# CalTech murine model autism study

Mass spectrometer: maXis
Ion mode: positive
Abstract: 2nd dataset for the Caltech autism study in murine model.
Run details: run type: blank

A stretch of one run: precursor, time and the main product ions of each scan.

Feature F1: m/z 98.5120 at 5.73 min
large [over 50%]: 87.0047 / 96.0092. medium [10 to 50%]: 90.9465. small [up to 10%]: 86.9621 / 96.8897.

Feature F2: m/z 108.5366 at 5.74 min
large [over 50%]: 87.0040 / 107.0232. medium [10 to 50%]: 96.0113 / 99.9496 / 105.0117.

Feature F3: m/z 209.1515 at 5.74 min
large [over 50%]: 209.1533. medium [10 to 50%]: 86.0953 / 131.0733 / 141.0348 / 186.9974. small [up to 10%]: 89.0622 / 105.0306 / 109.1040 / 125.9874 / 143.9993 / 184.9859 / 184.9999 / 189.0472 / 194.1392.

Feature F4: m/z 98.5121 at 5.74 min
large [over 50%]: 87.0041 / 96.0068. medium [10 to 50%]: 88.0238 / 95.0118 / 97.0091.

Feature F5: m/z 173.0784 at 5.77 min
large [over 50%]: 173.0772. medium [10 to 50%]: 149.9377 / 150.0118 / 167.9494. small [up to 10%]: 113.9609 / 131.0922 / 131.9320 / 150.9469 / 150.9650 / 155.0668 / 155.9815 / 157.1205 / 171.0669.

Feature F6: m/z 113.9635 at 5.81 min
large [over 50%]: 90.9496. medium [10 to 50%]: 91.0233 / 113.9612.

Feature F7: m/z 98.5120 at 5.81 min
large [over 50%]: 87.0052. medium [10 to 50%]: 81.0420 / 96.0112.

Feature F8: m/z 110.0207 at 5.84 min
large [over 50%]: 87.0048 / 96.0093. medium [10 to 50%]: 98.0152 / 105.0135 / 106.0142 / 108.0192. small [up to 10%]: 88.0162 / 92.9033.

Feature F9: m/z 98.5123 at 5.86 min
large [over 50%]: 87.0052 / 96.0100. medium [10 to 50%]: 90.8643.

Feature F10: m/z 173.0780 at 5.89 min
large [over 50%]: 173.0793. medium [10 to 50%]: 149.9421. small [up to 10%]: 105.0029 / 109.1021 / 129.9937 / 130.9448 / 131.0868 / 131.9314 / 132.9597 / 150.0153 / 155.0687 / 157.0234 / 159.9947 / 167.9563.

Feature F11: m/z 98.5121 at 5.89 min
large [over 50%]: 87.0051 / 96.0104. medium [10 to 50%]: 79.0115 / 88.0235.

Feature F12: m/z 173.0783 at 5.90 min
large [over 50%]: 173.0797. medium [10 to 50%]: 149.9402 / 150.0176 / 155.9756 / 167.9366. small [up to 10%]: 115.0709 / 125.0958 / 149.0224 / 150.0877 / 150.9442 / 150.9726 / 155.1031 / 157.1231 / 167.9629.

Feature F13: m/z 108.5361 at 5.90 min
large [over 50%]: 87.0065 / 96.0095. medium [10 to 50%]: 86.0085 / 90.9034 / 98.0143.

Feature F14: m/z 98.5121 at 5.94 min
large [over 50%]: 87.0036 / 96.0095.

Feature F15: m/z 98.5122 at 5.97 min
large [over 50%]: 87.0039 / 88.0278 / 96.0102. medium [10 to 50%]: 95.0093.

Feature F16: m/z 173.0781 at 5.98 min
large [over 50%]: 173.0784. medium [10 to 50%]: 150.0121. small [up to 10%]: 83.0501 / 90.9483 / 109.0632 / 127.1064 / 131.9991 / 133.9318 / 149.9351 / 149.9627 / 151.9837 / 157.1216 / 167.9493.

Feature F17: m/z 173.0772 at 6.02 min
large [over 50%]: 173.0780. medium [10 to 50%]: 149.9432 / 155.9729. small [up to 10%]: 102.0548 / 113.0225 / 129.9961 / 130.1029 / 148.9402 / 149.9171 / 150.0158 / 150.9546 / 157.1245 / 167.9511 / 168.9757.

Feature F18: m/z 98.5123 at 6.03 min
large [over 50%]: 87.0049 / 88.0215 / 96.0085. medium [10 to 50%]: 90.9489.

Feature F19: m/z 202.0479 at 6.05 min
large [over 50%]: 202.0475. small [up to 10%]: 87.0364 / 114.0321 / 117.9881 / 118.9412 / 120.0547 / 122.0572 / 136.9550 / 155.9738 / 156.8940 / 174.0499 / 185.0434.

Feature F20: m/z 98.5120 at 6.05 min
large [over 50%]: 87.0051 / 96.0085. medium [10 to 50%]: 95.0115 / 96.9857.

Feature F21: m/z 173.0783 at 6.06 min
large [over 50%]: 173.0794. medium [10 to 50%]: 149.9390 / 150.0170 / 167.9554. small [up to 10%]: 100.0837 / 109.1018 / 130.0457 / 131.9315 / 150.9708 / 155.9756 / 156.9750 / 157.1258 / 168.9110.

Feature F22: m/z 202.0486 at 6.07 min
large [over 50%]: 202.0475. medium [10 to 50%]: 111.1162. small [up to 10%]: 87.0300 / 147.1275 / 176.0239 / 177.9421 / 194.9946 / 195.9700.

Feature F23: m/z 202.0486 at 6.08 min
large [over 50%]: 202.0489. medium [10 to 50%]: 167.1075. small [up to 10%]: 87.0336 / 120.0545 / 161.0974 / 164.9766 / 176.9811 / 177.9575 / 178.9741.

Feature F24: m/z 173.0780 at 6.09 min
large [over 50%]: 173.0776. medium [10 to 50%]: 149.9419 / 155.9698. small [up to 10%]: 84.9613 / 109.9928 / 113.9656 / 122.0217 / 130.0684 / 131.0960 / 131.9313 / 150.0723 / 150.9711 / 168.9090 / 168.9807.

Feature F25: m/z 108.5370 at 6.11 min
large [over 50%]: 87.0045 / 96.0094. medium [10 to 50%]: 90.9032 / 90.9524 / 95.0129 / 103.0437.

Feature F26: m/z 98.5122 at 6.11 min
large [over 50%]: 87.0069 / 96.0106. medium [10 to 50%]: 77.9976 / 90.9593.

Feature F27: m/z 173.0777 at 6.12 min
large [over 50%]: 173.0770. medium [10 to 50%]: 149.9429. small [up to 10%]: 92.8994 / 110.9100 / 132.9587 / 142.0120 / 155.9715 / 167.9514.

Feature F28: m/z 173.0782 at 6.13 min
large [over 50%]: 173.0777. medium [10 to 50%]: 149.9375 / 150.0190. small [up to 10%]: 87.0421 / 90.9394 / 123.9697 / 128.9811 / 131.9304 / 139.1120 / 144.1379 / 149.9615 / 150.9688 / 152.0623 / 167.9503.

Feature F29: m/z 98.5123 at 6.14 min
large [over 50%]: 87.0044 / 96.0079. medium [10 to 50%]: 86.9152 / 87.0305 / 90.9456 / 91.9227.

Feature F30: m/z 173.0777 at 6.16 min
large [over 50%]: 173.0790. medium [10 to 50%]: 149.9426 / 150.0161. small [up to 10%]: 111.1208 / 130.9648 / 131.9251 / 132.0045 / 133.9689 / 150.9712 / 155.0694 / 157.1210 / 158.0975 / 162.0345.

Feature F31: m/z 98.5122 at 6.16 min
large [over 50%]: 87.0036 / 97.0082. medium [10 to 50%]: 95.8966.

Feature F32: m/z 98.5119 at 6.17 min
large [over 50%]: 98.5116. medium [10 to 50%]: 87.0041. small [up to 10%]: 90.7296 / 96.0092.

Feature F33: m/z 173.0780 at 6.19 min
large [over 50%]: 173.0780. medium [10 to 50%]: 92.9574 / 95.0153 / 131.9312 / 143.9967 / 148.9868 / 149.9398 / 150.0153. small [up to 10%]: 90.9025 / 149.9821 / 151.9692 / 154.9326 / 155.9740 / 167.9479.

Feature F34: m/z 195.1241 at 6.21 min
large [over 50%]: 89.0601 / 119.0726 / 173.9836. medium [10 to 50%]: 111.9847 / 133.0893 / 134.9948 / 138.0563 / 140.8992 / 155.9697 / 169.1316 / 179.0004 / 179.0939 / 184.0253 / 193.0359.

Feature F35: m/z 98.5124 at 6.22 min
large [over 50%]: 87.0053 / 95.0111 / 96.0109.

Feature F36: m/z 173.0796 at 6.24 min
large [over 50%]: 173.0768. medium [10 to 50%]: 151.9348 / 155.9748. small [up to 10%]: 113.9601 / 131.9305 / 134.0509 / 149.9419 / 150.0151 / 150.9664 / 154.0901 / 155.0652 / 167.9536.

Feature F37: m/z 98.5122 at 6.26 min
large [over 50%]: 87.0077 / 96.0100. medium [10 to 50%]: 86.9957 / 88.0249 / 95.0108.

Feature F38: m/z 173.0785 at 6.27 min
large [over 50%]: 173.0783. medium [10 to 50%]: 149.9419. small [up to 10%]: 84.0802 / 129.9769 / 140.0614 / 144.9321 / 155.9729 / 158.9544 / 167.9563.

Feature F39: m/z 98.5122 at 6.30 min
large [over 50%]: 87.0048 / 96.0093. medium [10 to 50%]: 86.9853 / 95.0110.

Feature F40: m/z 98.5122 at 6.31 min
large [over 50%]: 96.0107. medium [10 to 50%]: 87.0061 / 88.0260 / 96.1236. small [up to 10%]: 81.9367 / 88.0043 / 90.9453 / 95.0139.

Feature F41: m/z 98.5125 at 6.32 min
large [over 50%]: 96.0084. medium [10 to 50%]: 86.0051 / 87.0031. small [up to 10%]: 95.9589.

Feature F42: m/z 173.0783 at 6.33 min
large [over 50%]: 173.0801. medium [10 to 50%]: 150.0142. small [up to 10%]: 115.0747 / 132.9556 / 139.1148 / 148.9785 / 149.9193 / 149.9427 / 155.9750 / 157.1182 / 160.0504 / 167.9464 / 167.9725 / 168.0238.

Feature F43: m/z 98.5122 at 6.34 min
large [over 50%]: 87.0035 / 96.0089. medium [10 to 50%]: 89.0918.

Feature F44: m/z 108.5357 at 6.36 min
large [over 50%]: 98.5115. medium [10 to 50%]: 87.0044 / 95.0121 / 96.0075 / 96.5274 / 97.5163. small [up to 10%]: 96.7135.

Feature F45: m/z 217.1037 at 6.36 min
large [over 50%]: 217.1046. medium [10 to 50%]: 143.1115. small [up to 10%]: 80.9489 / 111.0421 / 111.9844 / 112.1186 / 132.9545 / 171.9471 / 176.0222 / 186.9211 / 188.9902 / 199.1653 / 214.0353.

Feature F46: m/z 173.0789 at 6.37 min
large [over 50%]: 173.0780. small [up to 10%]: 102.9479 / 122.0175 / 132.0030 / 139.1105 / 149.9857 / 155.9731 / 167.9594 / 169.9458.

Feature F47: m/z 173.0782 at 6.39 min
large [over 50%]: 173.0787. medium [10 to 50%]: 115.9590 / 149.9409 / 150.0170 / 155.9707 / 167.9530. small [up to 10%]: 129.9901 / 131.9291 / 143.9721 / 150.9416 / 153.9583 / 154.9380 / 157.1150.

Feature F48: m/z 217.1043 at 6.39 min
large [over 50%]: 217.1034. medium [10 to 50%]: 83.9902 / 171.9775 / 176.0254 / 199.1636. small [up to 10%]: 153.0097 / 169.0410 / 183.0223 / 186.0352 / 194.0672 / 195.0181 / 200.0205 / 200.1100 / 209.0262.

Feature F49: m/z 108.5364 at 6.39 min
large [over 50%]: 98.0194. medium [10 to 50%]: 87.0002 / 95.0057 / 96.0107.

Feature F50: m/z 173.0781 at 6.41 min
large [over 50%]: 173.0783. medium [10 to 50%]: 85.0636 / 133.9335 / 149.9378 / 150.0122 / 155.1010 / 155.9711 / 168.9786. small [up to 10%]: 115.9538 / 116.0709 / 149.9590 / 150.9651 / 153.9750 / 167.9528.

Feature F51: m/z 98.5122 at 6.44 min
large [over 50%]: 87.0035 / 96.0103.

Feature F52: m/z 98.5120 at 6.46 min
large [over 50%]: 96.0111. medium [10 to 50%]: 87.0054 / 90.9466.

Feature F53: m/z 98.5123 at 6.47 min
large [over 50%]: 87.0051 / 96.0103. medium [10 to 50%]: 96.0356.

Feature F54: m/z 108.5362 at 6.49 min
large [over 50%]: 88.0222 / 91.0304 / 96.0093 / 97.0097 / 105.0175 / 107.0150. medium [10 to 50%]: 87.0027 / 106.9608.

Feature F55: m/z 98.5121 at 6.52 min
large [over 50%]: 87.0047 / 96.0096. medium [10 to 50%]: 80.9825 / 97.0089.

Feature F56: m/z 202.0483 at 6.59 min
large [over 50%]: 202.0468. medium [10 to 50%]: 80.9553 / 87.0313 / 93.0741 / 153.0103 / 161.0954 / 177.9599 / 179.9836. small [up to 10%]: 130.0826 / 155.0831 / 160.0460 / 183.1062 / 185.1482 / 195.9495.

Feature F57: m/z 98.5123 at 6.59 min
large [over 50%]: 87.0033 / 96.0098. medium [10 to 50%]: 77.9807 / 88.0063 / 95.0096.

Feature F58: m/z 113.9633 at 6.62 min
large [over 50%]: 113.9637. medium [10 to 50%]: 91.0015. small [up to 10%]: 90.9455.

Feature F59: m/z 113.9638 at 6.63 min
large [over 50%]: 90.9487 / 113.9637. medium [10 to 50%]: 85.1010 / 95.0846 / 98.9645 / 108.9581.

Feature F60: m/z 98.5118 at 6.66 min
large [over 50%]: 87.0040 / 96.0090. medium [10 to 50%]: 86.0072 / 97.0075.
